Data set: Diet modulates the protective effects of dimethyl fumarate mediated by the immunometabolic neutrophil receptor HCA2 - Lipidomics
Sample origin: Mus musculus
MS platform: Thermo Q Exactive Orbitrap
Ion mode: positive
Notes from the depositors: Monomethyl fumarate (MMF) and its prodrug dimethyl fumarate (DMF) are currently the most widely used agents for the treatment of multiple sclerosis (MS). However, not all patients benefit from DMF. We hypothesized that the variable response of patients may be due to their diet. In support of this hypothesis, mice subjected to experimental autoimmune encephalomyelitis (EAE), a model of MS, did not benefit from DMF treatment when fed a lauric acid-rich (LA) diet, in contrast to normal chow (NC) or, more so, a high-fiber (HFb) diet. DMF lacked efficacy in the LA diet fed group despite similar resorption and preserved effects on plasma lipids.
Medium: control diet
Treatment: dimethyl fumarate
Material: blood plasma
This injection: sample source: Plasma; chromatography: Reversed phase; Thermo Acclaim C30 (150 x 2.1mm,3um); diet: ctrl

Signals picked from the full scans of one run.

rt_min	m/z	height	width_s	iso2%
3.88	913.332	8.5e5	8	-
3.88	672.418	8.0e5	8	-
3.88	256.298	4.3e5	30	-
3.88	850.205	3.2e5	11	-
3.88	811.850	2.6e5	11	-
3.88	886.231	2.2e5	14	-
3.91	600.400	2.8e6	6	-
3.91	549.358	1.2e6	23	-
3.95	808.030	4.9e6	22	-
3.95	524.292	1.6e6	16	-
3.95	1205.686	1.4e6	22	-
3.95	1112.201	1.1e6	16	-
3.95	524.503	1.1e6	13	-
3.95	524.246	8.2e5	19	-
3.95	342.306	7.5e5	18	-
3.95	608.321	6.1e5	24	-
3.99	1571.090	1.0e7	12	-
3.99	1085.684	6.3e6	13	30
3.99	1365.387	4.7e6	15	-
3.99	1058.720	4.3e6	14	-
3.99	1103.704	4.0e6	13	-
3.99	1661.063	3.2e6	15	53
3.99	1019.699	2.3e6	19	-
3.99	1399.880	1.9e6	13	-
3.99	1045.710	1.8e6	8	-
3.99	261.929	1.8e6	14	-
3.99	1067.699	1.3e6	19	-
3.99	1044.701	1.1e6	12	-
4.04	524.421	5.1e6	16	-
4.04	1095.727	5.0e6	16	20
4.04	1595.582	2.1e6	13	-
4.04	341.303	1.9e6	22	-
4.04	1139.706	1.4e6	22	-
4.04	871.573	1.2e6	16	-
4.04	1098.693	1.1e6	16	-
4.04	894.088	9.0e5	13	-
4.08	1027.665	4.7e6	16	-
4.08	1005.682	4.6e6	13	-
4.08	808.531	2.9e6	22	-
4.08	1310.871	1.8e6	13	-
4.08	540.328	1.6e6	16	-
4.08	1138.201	7.6e5	16	-
4.08	524.050	6.6e5	16	-
4.13	572.366	5.1e6	11	-
4.13	563.328	2.4e6	25	-
4.13	784.576	1.0e6	8	-
4.13	504.303	8.7e5	8	-
4.13	828.602	8.2e5	7	-
4.13	282.277	7.5e5	11	-
4.17	614.338	3.6e6	11	-
4.17	518.320	1.1e6	7	-
4.17	465.233	8.2e5	7	-
4.17	544.337	6.7e5	11	-
4.17	913.335	4.3e5	9	-
4.17	604.310	3.9e5	7	-
4.20	576.401	1.8e6	9	-
4.20	696.524	4.4e5	6	-
4.20	338.341	4.1e5	43	-
4.20	386.324	3.7e5	5	-
4.20	714.571	3.0e5	8	-
4.20	529.397	2.2e5	10	-
4.22	408.307	3.1e6	8	-
4.22	793.626	2.8e6	8	12
4.22	771.644	1.9e6	6	-
4.22	424.281	1.3e6	9	-
4.22	362.302	1.1e6	8	-
4.22	266.172	1.0e6	8	-
4.22	406.291	9.4e5	8	-
4.22	250.177	4.4e5	8	-
4.25	628.193	4.1e6	9	41
4.25	366.218	1.0e6	8	32
4.25	371.100	3.9e5	8	-
4.25	996.674	2.3e5	16	-
4.28	585.269	1.5e6	10	8
4.28	299.138	4.1e5	10	-
4.28	607.251	3.5e5	8	-
4.28	355.069	2.9e5	9	-
4.30	508.376	1.4e6	10	-
4.30	629.232	3.1e5	8	-
4.30	651.215	2.8e5	8	-
4.30	974.659	2.4e5	15	-
4.33	480.380	2.6e5	11	-
4.33	440.292	2.2e5	10	-
4.33	952.649	2.1e5	13	-
4.35	560.367	7.4e6	10	6
4.35	501.294	1.6e6	10	-
4.35	576.341	4.3e5	9	-
4.35	473.299	4.1e5	12	-
4.35	707.506	2.3e5	10	-
4.38	510.391	9.2e6	12	5
4.38	532.373	1.0e6	10	-
4.38	520.375	8.9e5	10	-
4.38	628.355	4.3e5	10	-
4.38	602.417	2.9e5	12	-
4.38	696.343	2.1e5	12	-
4.41	793.626	6.2e6	8	12
4.41	771.644	3.4e6	8	15
4.41	710.197	1.6e6	11	42
4.41	431.383	1.4e6	10	-
4.41	489.312	1.4e6	8	-
4.41	362.302	1.2e6	10	-
4.41	896.613	9.9e5	5	-
4.41	266.172	9.0e5	10	-
4.41	511.294	8.9e5	8	-
4.41	466.328	6.9e5	9	-
4.41	250.177	5.0e5	10	-
4.41	536.407	4.9e5	11	-
4.41	564.401	3.3e5	14	-
4.41	334.308	3.3e5	10	-
4.41	445.374	2.0e5	20	-
4.45	1047.685	3.2e5	10	-
4.45	508.413	2.4e5	14	-
4.47	678.471	1.1e6	12	12
4.47	584.428	2.5e5	10	-
4.47	468.345	2.4e5	14	-
4.56	503.329	5.3e5	13	-
4.56	562.424	3.6e5	11	-
4.56	456.405	3.1e5	10	-
4.56	547.293	2.6e5	17	-
4.58	672.461	3.0e5	12	-
4.67	389.973	2.9e5	158	-
4.67	971.565	2.8e5	9	-
4.67	525.311	2.8e5	15	-
4.69	546.353	3.9e6	9	5
4.69	518.322	9.2e5	10	-
4.69	487.280	8.6e5	9	-
4.69	950.638	8.5e5	9	24
4.69	955.591	8.4e5	9	-
4.69	560.369	8.0e5	9	-
4.69	615.460	7.6e5	7	15
4.69	720.458	5.1e5	7	-
4.69	727.502	4.8e5	7	-
4.69	542.322	3.8e5	10	-
4.69	698.476	3.8e5	10	-
4.69	637.442	3.2e5	7	-
4.69	705.520	3.1e5	9	-
4.69	1051.657	2.8e5	10	29
4.69	455.334	2.7e5	9	-
4.69	459.248	2.6e5	10	-
4.69	453.318	2.4e5	12	-
4.69	694.442	2.4e5	4	-
4.71	1029.677	1.2e6	10	-
4.76	790.559	7.8e5	13	12
4.76	812.542	4.5e5	12	-
4.76	626.416	2.4e5	11	-
4.79	574.384	8.8e6	11	6
4.79	600.400	2.0e6	8	-
4.79	310.310	1.9e6	8	-
4.79	515.311	1.3e6	11	-
4.79	332.292	4.6e5	6	-
4.79	590.358	4.2e5	11	-
4.79	838.560	3.7e5	13	-
4.79	860.540	2.1e5	12	-
4.81	578.417	4.5e6	12	7
4.81	619.613	1.0e6	6	-
4.81	788.545	3.9e5	23	-
4.81	534.392	3.8e5	12	-
4.81	642.371	3.6e5	12	-
4.81	810.527	2.9e5	17	-
4.85	702.214	6.6e5	9	49
4.85	379.281	4.6e5	8	-
4.85	818.590	2.1e5	13	-
4.87	413.266	5.8e5	9	-
4.93	393.297	2.1e6	8	-
4.96	336.325	7.5e5	8	-
4.96	358.307	2.6e5	8	-
4.96	319.299	2.6e5	8	-
4.98	604.433	1.8e6	10	7
4.98	1006.662	7.0e5	8	-
4.98	1011.615	5.8e5	8	-
4.98	368.425	3.5e5	10	-
4.98	1031.695	2.3e5	10	-
4.98	511.376	2.1e5	15	-
4.98	990.635	2.1e5	62	-
4.98	836.130	2.1e5	16	-
4.98	1023.654	2.1e5	21	-
5.02	999.577	1.5e6	9	24
5.02	511.283	1.1e6	12	-
5.02	473.318	9.8e5	10	-
5.02	552.310	9.5e5	10	-
5.02	647.258	7.7e5	12	-
5.02	579.270	7.3e5	12	-
5.02	369.351	6.4e5	9	-
5.02	1067.565	6.2e5	9	-
5.02	495.300	4.0e5	9	-
5.02	715.246	2.9e5	10	-
5.02	878.268	2.7e5	9	-
5.02	784.215	2.6e5	9	-
5.02	814.561	2.2e5	25	-
5.11	489.314	2.6e5	6	-
5.20	969.376	4.3e5	55	-
5.20	908.576	2.4e5	22	-
5.20	1023.906	2.4e5	50	-
5.20	875.558	2.3e5	39	-
5.20	886.310	2.1e5	11	-
5.23	934.641	4.7e6	9	20
5.23	955.569	4.6e6	11	26
5.23	939.596	4.2e6	11	25
5.23	426.336	2.2e5	10	-
5.25	536.407	4.7e5	14	-
5.25	756.554	2.0e5	10	-
5.28	1024.661	3.3e5	30	-
5.28	1012.900	3.3e5	28	-
5.28	968.622	2.8e5	77	-
5.28	1034.913	2.4e5	27	-
5.28	897.567	2.4e5	32	-
5.28	1046.170	2.0e5	28	-
5.30	592.433	4.9e5	11	-
5.30	991.138	4.3e5	33	-
5.30	957.867	4.1e5	47	-
5.30	1013.151	3.6e5	48	-
5.30	1001.894	3.4e5	43	-
5.30	1035.164	3.2e5	28	-
5.30	1024.408	2.6e5	56	-
5.30	876.569	2.4e5	20	-
5.30	902.583	2.3e5	79	-
5.30	860.667	2.3e5	8	-
5.34	566.418	1.1e6	13	-
5.34	564.439	1.0e6	13	-
5.34	914.343	3.2e5	47	-
5.34	946.609	2.8e5	58	-
5.34	979.628	2.7e5	35	-
5.34	888.081	2.4e5	34	-
5.34	588.400	2.1e5	10	-
5.34	910.345	2.1e5	48	-
5.39	538.423	3.9e6	11	6
5.39	1024.157	3.2e5	29	-
5.39	1047.178	2.6e5	27	-
5.39	494.360	2.4e5	10	-
5.41	560.405	5.4e5	11	-
5.41	1003.151	5.3e5	31	-
5.41	958.118	4.9e5	38	-
5.41	1013.907	4.8e5	31	-
5.41	991.641	4.7e5	35	-
5.41	1025.164	4.4e5	30	-
5.41	1002.144	4.1e5	33	-
5.41	990.886	4.1e5	31	-
5.41	979.880	4.0e5	38	-
5.41	866.068	2.9e5	54	-
5.44	1024.913	5.0e5	27	-
5.44	980.131	4.6e5	33	-
5.44	968.873	4.2e5	41	-
5.44	924.596	2.5e5	44	-
5.44	772.615	2.2e5	8	-
5.44	888.836	2.1e5	34	-
5.49	1014.158	5.2e5	30	-
5.49	855.062	3.1e5	56	-
5.49	510.451	3.0e5	11	-
5.49	700.491	3.0e5	9	-
5.49	1014.660	2.9e5	30	-
5.52	980.887	6.7e5	33	-
5.52	991.893	6.1e5	35	-
5.52	992.145	6.1e5	32	-
5.52	1002.900	5.0e5	32	-
5.52	948.622	3.7e5	37	-
5.52	844.055	3.2e5	58	-
5.52	913.841	3.1e5	49	-
5.52	902.834	2.7e5	49	-
5.52	496.376	2.6e5	10	-
5.54	969.881	7.1e5	37	-
5.54	590.454	5.5e5	11	-
5.54	980.635	5.4e5	35	-
5.54	946.860	4.6e5	43	-
5.54	947.112	4.5e5	45	-
5.54	914.092	4.1e5	35	-
5.54	958.369	3.9e5	41	-
5.54	925.098	3.8e5	49	-
5.54	935.854	3.8e5	49	-
5.54	926.358	3.5e5	30	-
5.54	935.602	2.9e5	32	-
5.54	1003.655	2.8e5	37	-
5.54	776.232	2.8e5	8	-
5.54	484.436	2.5e5	11	-
5.54	728.588	2.5e5	9	-
5.54	1001.321	2.4e5	35	-
5.54	891.827	2.2e5	46	-
5.54	810.783	2.2e5	39	-
5.57	958.874	7.4e5	35	-
5.57	959.126	6.9e5	37	-
5.57	969.628	5.1e5	38	-
5.57	914.848	4.3e5	42	-
5.57	924.847	3.7e5	43	-
5.57	673.501	3.1e5	18	-
5.61	816.575	2.8e5	34	-
5.61	684.562	2.2e5	8	-
5.63	948.119	6.0e5	37	-
5.63	925.855	5.1e5	37	-
5.63	772.549	4.7e5	26	-
5.63	926.107	4.6e5	35	-
5.63	893.088	3.5e5	35	-
5.65	774.564	1.0e6	24	-
5.65	937.364	3.8e5	39	-
5.65	822.565	3.2e5	27	-
5.65	986.645	2.8e5	42	-
5.65	1199.111	2.7e5	32	-
5.65	870.822	2.1e5	47	-
5.65	818.590	2.0e5	21	-
5.68	853.643	8.6e5	11	-
5.68	903.590	3.7e5	48	-
5.68	926.609	2.4e5	38	-
5.68	808.513	2.1e5	8	-
5.71	441.297	5.3e5	32	-
5.71	972.305	4.3e5	32	-
5.71	796.549	3.6e5	21	-
5.71	903.336	3.2e5	43	-
5.71	1155.084	2.4e5	40	-
5.71	1199.446	2.2e5	36	-
5.75	755.560	2.3e6	9	16
5.75	782.497	2.2e6	12	16
5.75	760.516	1.7e6	12	-
5.75	480.278	1.0e6	9	-
5.75	850.485	8.1e5	12	-
5.75	738.534	6.4e5	12	-
5.75	498.288	6.1e5	9	-
5.75	918.473	5.3e5	12	-
5.75	915.351	2.8e5	38	-
5.75	957.295	2.4e5	30	-
5.80	925.603	5.4e5	48	-
5.80	986.981	4.2e5	29	-
5.80	942.619	3.4e5	35	-
5.80	888.332	3.3e5	52	-
5.80	856.068	3.2e5	24	-
5.80	892.330	2.8e5	48	-
5.80	859.058	2.5e5	17	-
5.80	915.602	2.3e5	40	-
5.80	1184.435	2.3e5	40	-
5.80	871.074	2.0e5	42	-
5.80	1168.752	2.0e5	46	-
5.84	697.658	5.1e6	9	12
5.84	606.449	4.2e6	13	-
5.84	321.315	3.5e6	9	-
5.84	628.431	7.5e5	13	-
5.84	855.565	6.3e5	50	-
5.84	811.789	6.0e5	26	-
5.84	1128.736	5.4e5	9	-
5.84	303.304	5.3e5	8	-
5.84	800.029	5.2e5	44	-
5.84	833.048	5.2e5	53	-
5.84	822.042	5.1e5	50	-
5.84	1034.994	5.0e5	8	-
5.84	915.100	4.8e5	42	-
5.84	866.319	4.5e5	51	-
5.84	903.086	4.4e5	43	-
5.84	1060.694	4.0e5	28	-
5.84	971.970	3.5e5	29	-
5.84	778.770	3.5e5	45	-
5.84	845.062	3.4e5	30	-
5.84	856.319	3.3e5	18	-
5.84	881.072	2.8e5	45	-
5.84	867.075	2.6e5	42	-
5.84	457.961	2.5e5	28	-
5.84	823.804	2.3e5	22	-
5.84	926.859	2.3e5	12	-
5.84	869.813	2.2e5	10	-
5.84	867.829	2.1e5	21	-
5.84	1133.689	2.1e5	9	-
5.84	1095.375	2.1e5	34	-
5.88	649.661	8.8e5	8	-
5.88	673.528	6.3e5	12	-
5.88	833.300	5.9e5	45	-
5.88	1061.364	4.9e5	32	-
5.88	312.326	4.4e5	8	-
5.88	888.584	3.8e5	44	-
5.88	910.597	3.1e5	47	-
5.88	1075.370	2.9e5	27	-
5.88	899.338	2.9e5	48	-
5.88	1081.706	2.8e5	24	-
5.88	1155.419	2.7e5	29	-
5.88	927.944	2.6e5	37	-
5.88	1213.451	2.5e5	32	-
5.88	745.499	2.4e5	49	-
5.88	695.510	2.1e5	11	-
5.88	849.060	2.0e5	35	-
5.88	1153.741	2.0e5	47	-
5.90	811.538	6.1e5	47	-
5.90	844.307	5.4e5	51	-
5.90	665.497	4.4e5	22	-
5.90	877.577	4.2e5	51	-
5.90	789.776	3.7e5	33	-
5.90	859.563	3.6e5	19	-
5.90	877.326	3.5e5	52	-
5.90	778.016	3.5e5	53	-
5.90	1155.753	2.3e5	28	-
5.90	309.278	2.2e5	84	-
5.93	580.434	8.9e6	13	7
5.93	602.415	1.4e6	13	7
5.93	990.669	3.5e5	8	-
5.93	866.823	2.7e5	53	-
5.93	1022.671	2.1e5	44	-
5.97	1096.382	2.1e5	35	-
6.00	811.287	6.9e5	43	-
6.00	800.280	6.7e5	45	-
6.00	800.531	5.9e5	41	-
6.00	844.557	5.6e5	52	-
6.00	1061.029	5.6e5	31	21
6.00	789.274	5.0e5	49	-
6.00	1031.344	4.9e5	53	-
6.00	789.023	4.4e5	45	-
6.00	855.313	4.4e5	51	-
6.00	823.048	4.1e5	27	-
